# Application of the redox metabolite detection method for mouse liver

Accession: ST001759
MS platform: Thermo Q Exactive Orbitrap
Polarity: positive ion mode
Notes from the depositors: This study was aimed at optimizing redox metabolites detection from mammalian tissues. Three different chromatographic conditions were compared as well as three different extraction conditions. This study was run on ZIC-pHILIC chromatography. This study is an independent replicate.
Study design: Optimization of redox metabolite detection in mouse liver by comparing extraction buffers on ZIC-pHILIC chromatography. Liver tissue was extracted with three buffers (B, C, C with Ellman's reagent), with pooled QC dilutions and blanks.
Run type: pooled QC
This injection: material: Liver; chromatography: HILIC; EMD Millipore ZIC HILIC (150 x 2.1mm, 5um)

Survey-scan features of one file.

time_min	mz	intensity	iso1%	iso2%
12.70	221.111	2.0e4	-	-
12.70	340.882	1.7e4	-	-
12.70	121.101	1.4e4	-	-
12.74	251.047	3.4e4	-	-
12.74	247.227	2.7e4	-	-
12.74	460.269	2.7e4	-	-
12.74	157.122	2.6e4	-	-
12.74	252.159	2.5e4	-	-
12.74	234.149	2.4e4	-	-
12.74	405.300	2.3e4	-	-
12.74	178.131	2.3e4	-	-
12.74	535.266	2.1e4	-	-
12.74	273.960	2.1e4	-	-
12.74	204.123	2.0e4	-	-
12.74	100.024	2.0e4	-	-
12.74	220.925	1.7e4	-	-
12.77	624.236	1.7e4	-	-
12.81	197.009	3.8e4	-	-
12.81	409.183	2.9e4	-	-
12.81	759.220	2.8e4	-	-
12.81	275.258	1.6e4	-	-
12.85	403.305	4.1e4	-	-
12.85	198.113	3.2e4	-	-
12.85	157.134	2.9e4	-	-
12.85	312.167	2.8e4	-	-
12.85	172.097	2.8e4	-	-
12.85	128.071	2.7e4	-	-
12.85	225.196	2.5e4	-	-
12.85	109.101	2.5e4	-	-
12.85	87.044	2.4e4	-	-
12.85	188.129	2.4e4	-	-
12.85	126.091	2.3e4	-	-
12.85	115.123	2.2e4	-	-
12.85	294.122	2.0e4	-	-
12.85	166.065	1.9e4	-	-
12.85	219.983	1.5e4	-	-
12.88	280.105	3.4e4	-	-
12.88	197.154	3.4e4	-	-
12.88	168.138	2.8e4	-	-
12.88	157.086	2.6e4	-	-
12.88	235.154	2.3e4	-	-
12.88	449.366	2.3e4	-	-
12.88	292.202	2.1e4	-	-
12.88	181.159	1.7e4	-	-
12.92	122.006	4.6e4	-	-
12.92	211.952	4.0e4	-	-
12.92	132.102	3.1e4	-	-
12.92	177.061	2.9e4	-	-
12.92	357.283	2.9e4	-	-
12.92	169.086	2.9e4	-	-
12.92	153.993	2.7e4	-	-
12.92	535.265	2.3e4	-	-
12.92	305.268	2.3e4	-	-
12.92	123.081	2.3e4	-	-
12.92	227.201	2.0e4	-	-
12.92	220.199	1.7e4	-	-
12.92	133.101	1.7e4	-	-
12.92	178.903	1.6e4	-	-
12.96	218.896	3.6e4	-	-
12.96	685.202	3.4e4	-	-
12.96	226.097	3.0e4	-	-
12.96	177.091	2.8e4	-	-
12.96	570.457	2.3e4	-	-
12.96	240.142	2.2e4	-	-
12.99	191.139	7.3e4	-	-
12.99	274.944	2.4e4	-	-
12.99	156.102	2.3e4	-	-
12.99	106.086	2.2e4	-	-
12.99	182.024	2.2e4	-	-
12.99	213.185	1.9e4	-	-
12.99	120.045	1.9e4	-	-
12.99	137.096	1.8e4	-	-
13.03	239.128	2.8e4	-	-
13.03	251.070	2.2e4	-	-
13.03	122.097	2.2e4	-	-
13.03	539.164	2.0e4	-	-
13.03	293.174	1.8e4	-	-
13.03	136.076	1.5e4	-	-
13.07	296.926	4.0e4	-	-
13.07	191.128	2.6e4	-	-
13.07	158.118	2.5e4	-	-
13.07	142.086	2.4e4	-	-
13.07	239.932	2.0e4	-	-
13.07	118.065	1.7e4	-	-
13.10	244.933	3.1e4	-	-
13.10	143.082	2.9e4	-	-
13.10	125.038	2.8e4	-	-
13.10	448.350	2.4e4	-	-
13.10	153.128	2.2e4	-	-
13.10	154.123	1.5e4	-	-
13.14	322.910	2.3e4	-	-
13.14	166.098	2.3e4	-	-
13.14	166.086	1.9e4	-	-
13.14	218.949	1.4e4	-	-
13.18	180.160	3.3e4	-	-
13.18	173.154	2.7e4	-	-
13.18	261.946	2.7e4	-	-
13.18	123.081	2.3e4	-	-
13.18	195.138	2.1e4	-	-
13.21	98.984	6.2e4	-	-
13.21	304.937	3.7e4	-	-
13.21	184.073	3.6e4	-	-
13.21	193.159	2.4e4	-	-
13.21	202.069	2.2e4	-	-
13.21	220.178	2.2e4	-	-
13.21	240.143	2.2e4	-	-
13.21	181.122	2.2e4	-	-
13.21	185.154	2.1e4	-	-
13.21	280.983	2.0e4	-	-
13.25	268.893	7.2e4	-	-
13.25	260.912	3.7e4	-	-
13.25	120.044	3.2e4	-	-
13.25	437.345	3.1e4	-	-
13.25	257.968	2.5e4	-	-
13.25	457.158	2.2e4	-	-
13.25	164.128	2.1e4	-	-
13.25	342.861	1.8e4	-	-
13.25	227.200	1.7e4	-	-
13.25	182.010	1.4e4	-	-
13.28	493.350	3.5e4	-	-
13.28	170.118	2.6e4	-	-
13.28	200.201	2.3e4	-	-
13.28	759.220	2.1e4	-	-
13.28	170.154	1.7e4	-	-
13.32	340.267	4.0e4	-	-
13.32	173.165	3.6e4	-	-
13.32	125.038	3.3e4	-	-
13.32	302.869	3.2e4	-	-
13.32	358.980	2.7e4	-	-
13.32	261.121	2.7e4	-	-
13.32	157.170	2.5e4	-	-
13.32	125.107	2.5e4	-	-
13.32	222.113	2.5e4	-	-
13.32	685.202	2.4e4	-	-
13.32	326.147	1.6e4	-	-
13.36	141.051	7.2e4	-	-
13.36	236.897	6.7e4	-	-
13.36	274.910	4.3e4	-	-
13.36	190.050	4.2e4	-	-
13.36	226.937	4.1e4	-	-
13.36	212.986	3.3e4	-	-
13.36	138.055	3.2e4	-	-
13.36	482.405	2.8e4	-	-
13.36	409.183	2.7e4	-	-
13.36	164.921	2.6e4	-	-
13.36	292.202	2.6e4	-	-
13.36	357.250	2.4e4	-	-
13.36	305.268	2.3e4	-	-
13.36	188.129	2.3e4	-	-
13.36	142.086	2.1e4	-	-
13.36	156.102	2.1e4	-	-
13.36	343.895	2.0e4	-	-
13.36	153.132	2.0e4	-	-
13.39	157.029	2.8e4	-	-
13.39	122.060	2.7e4	-	-
13.39	124.041	2.5e4	-	-
13.39	408.272	2.4e4	-	-
13.39	220.133	2.4e4	-	-
13.39	96.044	2.3e4	-	-
13.39	157.086	2.3e4	-	-
13.39	124.076	1.7e4	-	-
13.43	144.102	3.9e4	-	-
13.43	115.123	2.5e4	-	-
13.43	314.147	2.5e4	-	-
13.43	278.269	2.1e4	-	-
13.47	172.097	3.3e4	-	-
13.47	168.138	2.5e4	-	-
13.47	170.925	2.2e4	-	-
13.47	116.017	1.7e4	-	-
13.50	247.227	2.7e4	-	-
13.50	535.265	2.2e4	-	-
13.50	127.112	2.0e4	-	-
13.50	117.960	2.0e4	-	-
13.50	342.861	1.8e4	-	-
13.54	137.984	6.5e4	-	-
13.54	403.305	3.4e4	-	-
13.54	557.246	3.4e4	-	-
13.54	125.038	3.1e4	-	-
13.54	179.128	2.9e4	-	-
13.54	435.300	2.7e4	-	-
13.54	140.959	2.6e4	-	-
13.54	72.081	2.2e4	-	-
13.54	164.107	2.1e4	-	-
13.54	309.227	1.9e4	-	-
13.54	570.457	1.9e4	-	-
13.54	224.186	1.7e4	-	-
13.58	211.169	3.3e4	-	-
13.58	225.196	3.1e4	-	-
13.58	444.332	2.3e4	-	-
13.58	612.181	2.1e4	-	-
13.58	136.076	2.0e4	-	-
13.58	87.044	1.9e4	-	-
13.58	289.273	1.8e4	-	-
13.58	239.932	1.7e4	-	-
13.58	760.218	1.6e4	-	-
13.58	83.086	1.3e4	-	-
13.61	98.984	4.9e4	-	-
13.61	438.379	3.1e4	-	-
13.61	250.051	3.0e4	-	-
13.61	457.158	2.4e4	-	-
13.61	223.097	2.4e4	-	-
13.61	218.984	2.0e4	-	-
13.61	177.976	1.5e4	-	-
13.65	316.188	4.8e4	-	-
13.65	350.326	2.6e4	-	-
13.65	302.869	2.1e4	-	-
13.69	171.960	3.3e4	-	-
13.69	181.122	2.5e4	-	-
13.69	169.086	2.5e4	-	-
13.69	198.113	2.5e4	-	-
13.69	157.170	2.2e4	-	-
13.69	493.350	2.2e4	-	-
13.69	327.253	2.0e4	-	-
13.69	230.140	1.7e4	-	-
13.72	220.920	3.4e4	-	-
13.72	244.191	2.9e4	-	-
13.72	175.133	2.7e4	-	-
13.72	759.221	2.7e4	-	-
13.72	257.968	2.5e4	-	-
13.72	120.024	2.1e4	-	-
13.72	227.201	1.8e4	-	-
13.72	156.102	1.8e4	-	-
13.76	203.956	6.9e4	-	-
13.76	158.986	3.4e4	-	-
13.76	72.081	2.9e4	-	-
13.76	193.122	2.5e4	-	-
13.76	188.129	2.4e4	-	-
13.76	261.121	2.3e4	-	-
13.76	465.376	2.0e4	-	-
13.76	182.009	1.7e4	-	-
13.76	277.180	1.6e4	-	-
13.76	250.892	1.5e4	-	-
13.80	197.154	3.6e4	-	-
13.80	123.081	3.0e4	-	-
13.80	438.379	2.9e4	-	-
13.80	221.138	2.6e4	-	-
13.80	185.154	2.3e4	-	-
13.80	223.064	1.8e4	-	-
13.80	422.865	1.8e4	-	-
13.83	74.060	3.0e4	-	-
13.83	305.268	1.8e4	-	-
13.83	279.180	1.7e4	-	-
13.87	612.182	2.7e4	-	-
13.87	535.265	1.8e4	-	-
13.91	187.133	3.9e4	-	-
13.91	214.180	2.7e4	-	-
13.91	551.218	2.5e4	-	-
13.91	380.337	2.1e4	-	-
13.91	254.994	1.8e4	-	-
13.91	186.912	1.6e4	-	-
13.94	476.198	2.1e4	-	-
13.94	230.175	2.0e4	-	-
13.94	163.112	2.0e4	-	-
13.94	140.972	1.8e4	-	-
13.94	358.980	1.7e4	-	-
13.94	277.924	1.6e4	-	-
13.94	343.895	1.6e4	-	-
13.98	125.038	2.7e4	-	-
13.98	140.959	2.6e4	-	-
13.98	217.950	2.4e4	-	-
13.98	448.350	1.9e4	-	-
13.98	262.165	1.7e4	-	-
14.01	422.866	2.3e4	-	-
14.01	266.915	2.3e4	-	-
14.01	182.009	1.8e4	-	-
14.04	327.078	3.2e4	-	-
14.04	312.167	2.3e4	-	-
14.04	424.363	2.2e4	-	-
14.04	212.165	1.8e4	-	-
14.04	326.147	1.6e4	-	-
14.06	226.086	2.0e4	-	-
14.06	213.185	2.0e4	-	-
14.06	259.190	1.4e4	-	-
14.06	120.089	1.4e4	-	-
14.09	231.069	4.5e4	-	-
14.09	129.102	3.2e4	-	-
14.09	125.038	3.0e4	-	-
14.09	254.994	1.9e4	-	-
14.09	125.107	1.8e4	-	-
14.09	270.279	1.8e4	-	-
14.09	209.075	1.7e4	-	-
14.12	98.984	6.3e4	-	-
14.12	84.081	2.0e4	-	-
14.12	155.070	1.8e4	-	-
14.14	358.201	2.0e4	-	-
14.14	167.143	1.5e4	-	-
14.14	116.017	1.4e4	-	-
14.14	201.112	1.4e4	-	-
14.17	191.077	7.2e4	-	-
14.17	169.095	4.3e4	-	-
14.17	211.097	2.1e4	-	-
14.17	154.948	1.4e4	-	-
14.17	331.017	1.3e4	-	-
14.19	160.076	4.1e4	-	-
14.19	155.127	2.9e4	-	-
14.19	488.301	2.2e4	-	-
14.19	793.394	2.2e4	-	-
14.19	136.076	2.1e4	-	-
14.19	468.389	2.0e4	-	-
14.19	119.040	1.5e4	-	-
14.22	204.088	2.9e4	-	-
14.22	116.002	2.6e4	-	-
14.22	193.123	2.5e4	-	-
14.22	267.113	2.1e4	-	-
14.22	166.065	2.1e4	-	-
14.22	234.134	1.8e4	-	-
14.22	234.149	1.7e4	-	-
14.22	220.199	1.7e4	-	-
14.22	318.901	1.6e4	-	-
14.22	171.153	1.5e4	-	-
14.24	125.038	2.3e4	-	-
14.24	449.366	2.0e4	-	-
14.24	165.091	1.9e4	-	-
14.24	322.910	1.7e4	-	-
14.24	280.175	1.5e4	-	-
14.24	100.039	1.5e4	-	-
14.27	294.122	2.0e4	-	-
14.27	275.164	1.7e4	-	-
14.29	131.086	2.8e4	-	-
14.29	238.099	2.4e4	-	-
14.29	305.268	2.3e4	-	-
14.29	424.363	2.1e4	-	-
14.29	380.337	2.0e4	-	-
14.29	832.237	2.0e4	-	-
14.29	304.300	1.4e4	-	-
14.29	162.100	1.4e4	-	-
14.29	189.123	1.3e4	-	-
14.32	200.201	2.7e4	-	-
14.32	350.326	2.5e4	-	-
14.32	374.857	2.2e4	-	-
14.32	152.071	2.2e4	-	-
14.32	368.425	1.9e4	-	-
14.32	833.239	1.9e4	-	-
14.34	170.926	3.1e4	-	-
14.34	223.097	2.6e4	-	-
14.34	121.101	2.3e4	-	-
14.34	215.164	2.0e4	-	-
14.34	364.136	1.8e4	-	-
14.34	293.174	1.8e4	-	-
14.34	177.977	1.6e4	-	-
14.34	352.921	1.4e4	-	-
14.37	122.097	2.4e4	-	-
14.37	343.895	1.7e4	-	-
14.37	121.076	1.6e4	-	-
14.39	551.218	2.5e4	-	-
14.39	96.044	2.4e4	-	-
14.39	327.253	1.9e4	-	-
14.39	164.107	1.8e4	-	-
14.42	151.076	2.0e4	-	-
14.42	140.107	2.0e4	-	-
14.42	317.149	1.9e4	-	-
14.42	250.892	1.7e4	-	-
14.44	227.201	2.0e4	-	-
14.44	111.117	1.8e4	-	-
14.44	203.223	1.7e4	-	-
14.47	98.984	5.8e4	-	-
14.47	231.159	2.3e4	-	-
14.47	189.149	2.2e4	-	-
14.47	570.457	1.8e4	-	-
14.47	182.009	1.6e4	-	-
14.49	760.219	3.3e4	-	-
14.49	624.235	2.0e4	-	-
14.49	172.141	1.8e4	-	-
14.49	279.180	1.6e4	-	-
14.52	125.038	2.5e4	-	-
14.52	292.202	2.5e4	-	-
14.52	194.154	2.4e4	-	-
14.52	302.869	2.1e4	-	-
14.52	452.880	2.0e4	-	-
14.52	117.960	2.0e4	-	-
14.52	277.924	1.8e4	-	-
14.52	197.117	1.7e4	-	-
14.54	223.064	2.4e4	-	-
14.54	539.163	1.9e4	-	-
14.54	178.903	1.8e4	-	-
14.54	136.112	1.6e4	-	-
14.54	145.122	1.6e4	-	-
14.57	130.933	4.9e4	-	-
14.57	224.186	1.9e4	-	-
14.57	294.122	1.9e4	-	-
14.57	159.157	1.7e4	-	-
14.57	249.206	1.4e4	-	-
14.59	213.185	2.4e4	-	-
14.59	212.165	2.1e4	-	-
14.59	266.915	1.8e4	-	-
14.59	358.980	1.6e4	-	-
14.59	202.934	1.4e4	-	-
14.62	708.488	2.5e4	-	-
14.62	254.994	2.0e4	-	-
14.62	277.180	1.7e4	-	-
14.64	457.158	2.0e4	-	-
14.64	129.957	1.2e4	-	-
14.67	244.933	3.1e4	-	-
14.67	405.300	2.7e4	-	-
14.67	342.861	2.7e4	-	-
14.67	435.300	2.0e4	-	-
14.67	293.174	1.9e4	-	-
14.67	164.128	1.7e4	-	-
14.67	493.408	1.6e4	-	-
14.69	100.024	2.3e4	-	-
